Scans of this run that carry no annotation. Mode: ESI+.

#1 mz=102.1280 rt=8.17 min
Tall [> 50 %]:
102.1300
Medium [15–50 %]:
60.0478 60.0845
Short [≤ 15 %]:
58.0666 74.0976

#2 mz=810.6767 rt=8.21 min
Tall [> 50 %]:
184.0735
Medium [15–50 %]:
810.6680
Short [≤ 15 %]:
264.2720 277.2187 627.5188 630.6066 751.5203 793.4917

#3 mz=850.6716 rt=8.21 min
Tall [> 50 %]:
850.6667
Short [≤ 15 %]:
419.2134 420.2274 651.5207 651.5472 667.6269 763.6696 847.9630

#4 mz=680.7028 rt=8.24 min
Tall [> 50 %]:
663.4547
Medium [15–50 %]:
495.2649 551.3287 607.3862
Short [≤ 15 %]:
439.2071

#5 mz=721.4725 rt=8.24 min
Tall [> 50 %]:
721.4710
Medium [15–50 %]:
579.5369
Short [≤ 15 %]:
59.0603 451.2264 580.5136 580.5400 580.5682 605.5421 606.5498

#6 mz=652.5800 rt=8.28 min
Tall [> 50 %]:
617.5486 652.5894
Medium [15–50 %]:
339.2908 353.3034 635.5588
Short [≤ 15 %]:
133.0885 261.1094 262.1382 295.1941 327.2885 337.2782 355.3199 367.3186 409.3734 535.5396 635.3556

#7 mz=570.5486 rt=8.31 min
Tall [> 50 %]:
313.2718
Medium [15–50 %]:
570.5484
Short [≤ 15 %]:
100.1133 133.0833 240.2688 553.5262

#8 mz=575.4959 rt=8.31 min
Tall [> 50 %]:
575.4992
Short [≤ 15 %]:
405.2146 519.1912

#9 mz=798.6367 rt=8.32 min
Tall [> 50 %]:
391.2832 798.6326
Medium [15–50 %]:
149.0229
Short [≤ 15 %]:
167.0326 183.0635 184.0740 261.1491 279.1604 408.3138 657.5242 739.4648 755.4992 781.5057 781.5250 781.6085

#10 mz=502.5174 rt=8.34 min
Tall [> 50 %]:
502.5190
Medium [15–50 %]:
88.1140 107.0720 359.2053 361.2747 485.3187
Short [≤ 15 %]:
89.0587 289.2695

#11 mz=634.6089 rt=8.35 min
Tall [> 50 %]:
616.5992
Medium [15–50 %]:
262.2538 617.4000 634.6136
Short [≤ 15 %]:
505.2562 598.5911

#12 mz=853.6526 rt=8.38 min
Tall [> 50 %]:
853.6503
Short [≤ 15 %]:
670.5622 712.6265 793.4962 794.5701 794.5940 836.4777 836.6492

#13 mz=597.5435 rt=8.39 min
Tall [> 50 %]:
579.5194 597.5480

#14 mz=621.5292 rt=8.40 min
Tall [> 50 %]:
604.4130
Medium [15–50 %]:
621.5337
Short [≤ 15 %]:
89.0595 133.0847 177.1118 265.1594 277.2159 277.2272 278.2207 304.2342 321.2389 322.2416 492.3033

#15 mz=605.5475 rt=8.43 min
Tall [> 50 %]:
605.5490
Short [≤ 15 %]:
95.0949 213.1265 223.0547 264.2697 265.2711 271.2104 279.1079 279.1216 335.1714 335.1881 549.2632 570.3357 587.5948

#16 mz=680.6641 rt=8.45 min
Tall [> 50 %]:
663.4568 680.6670
Medium [15–50 %]:
551.3253 607.3896
Short [≤ 15 %]:
381.2978 407.3225 439.1966 495.2628 495.2870

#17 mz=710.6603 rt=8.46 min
Tall [> 50 %]:
693.4598
Medium [15–50 %]:
88.1108 278.2090 604.5980
Short [≤ 15 %]:
89.0647 669.2386

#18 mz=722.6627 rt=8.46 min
Tall [> 50 %]:
722.6636
Medium [15–50 %]:
100.1142 277.2188 604.6119 605.6078 607.5620
Short [≤ 15 %]:
59.0611 102.1289 191.0860 264.2677 322.2169 430.3313 451.2256 579.5435 581.5342 605.5770 607.5865 623.6159 623.6459 630.6053 662.4961 705.4264 705.5032

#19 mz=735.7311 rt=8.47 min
Tall [> 50 %]:
735.7305
Medium [15–50 %]:
88.1129 630.6125
Short [≤ 15 %]:
184.0727 185.0755 264.2659 610.2698 648.6295

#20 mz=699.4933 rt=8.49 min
Tall [> 50 %]:
699.4894
Medium [15–50 %]:
579.5345 601.5163
Short [≤ 15 %]:
579.5081

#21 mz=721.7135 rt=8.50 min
Tall [> 50 %]:
580.5358
Medium [15–50 %]:
451.2237
Short [≤ 15 %]:
59.0641 321.2064 323.2169 579.5257 604.6020 606.5425 661.5235

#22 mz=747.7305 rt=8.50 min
Tall [> 50 %]:
630.6176
Medium [15–50 %]:
184.0717 648.6259 747.7269
Short [≤ 15 %]:
262.2532 264.2681 459.2954 600.6028 606.5456 612.5996 687.5150

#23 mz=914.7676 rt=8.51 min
Tall [> 50 %]:
914.7632
Short [≤ 15 %]:
88.1138 184.0672 197.0779 277.2103 557.3486 646.5046 678.4600 770.4796 795.6034 829.5413 832.5824 854.5584 855.5840 856.5400 911.8463

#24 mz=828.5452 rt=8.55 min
Tall [> 50 %]:
828.5460
Short [≤ 15 %]:
88.1132 623.5107 645.4847 687.5997 687.6210 687.6442 768.5610 768.6053 769.4739 769.5020 793.6077 811.6453

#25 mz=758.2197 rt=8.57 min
Tall [> 50 %]:
758.2198
Medium [15–50 %]:
281.0497
Short [≤ 15 %]:
147.0650 184.0720 207.0328 221.0839 267.0021 295.1062 326.9632 341.0164 355.0695 369.1234 400.9766 415.0328 429.0872 453.5250 475.0086 503.1038 741.1987

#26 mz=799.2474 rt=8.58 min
Tall [> 50 %]:
799.2477
Short [≤ 15 %]:
59.0626 100.1163 149.0235 183.0642 184.0730 279.1661 368.3066 391.2812 392.2789 392.2928 635.5949 651.5605 739.4606 782.5405

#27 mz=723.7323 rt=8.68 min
Tall [> 50 %]:
723.7287
Medium [15–50 %]:
88.1131 618.6140
Short [≤ 15 %]:
102.1266 264.2672 282.2793 582.5548 600.6033 603.5511 608.5670 636.6223 663.4424 663.4700 663.5500 706.4464 706.4995

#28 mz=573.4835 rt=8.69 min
Tall [> 50 %]:
573.4815
Short [≤ 15 %]:
59.0615

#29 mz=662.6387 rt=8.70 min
Tall [> 50 %]:
644.6311
Medium [15–50 %]:
262.2575 264.2689 662.6456
Short [≤ 15 %]:
250.2480 341.3036 614.6193 644.6714

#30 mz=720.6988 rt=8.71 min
Tall [> 50 %]:
579.5323
Medium [15–50 %]:
720.6974
Short [≤ 15 %]:
184.0725 605.5464 703.4911 703.5691

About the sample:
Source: Rattus norvegicus
Method: positive mode
Strain: high capacity runner (HCR)
Material: isolated skeletal muscle mitochondria (gastrocnemius)
Treatment: rest (no exercise)
Project: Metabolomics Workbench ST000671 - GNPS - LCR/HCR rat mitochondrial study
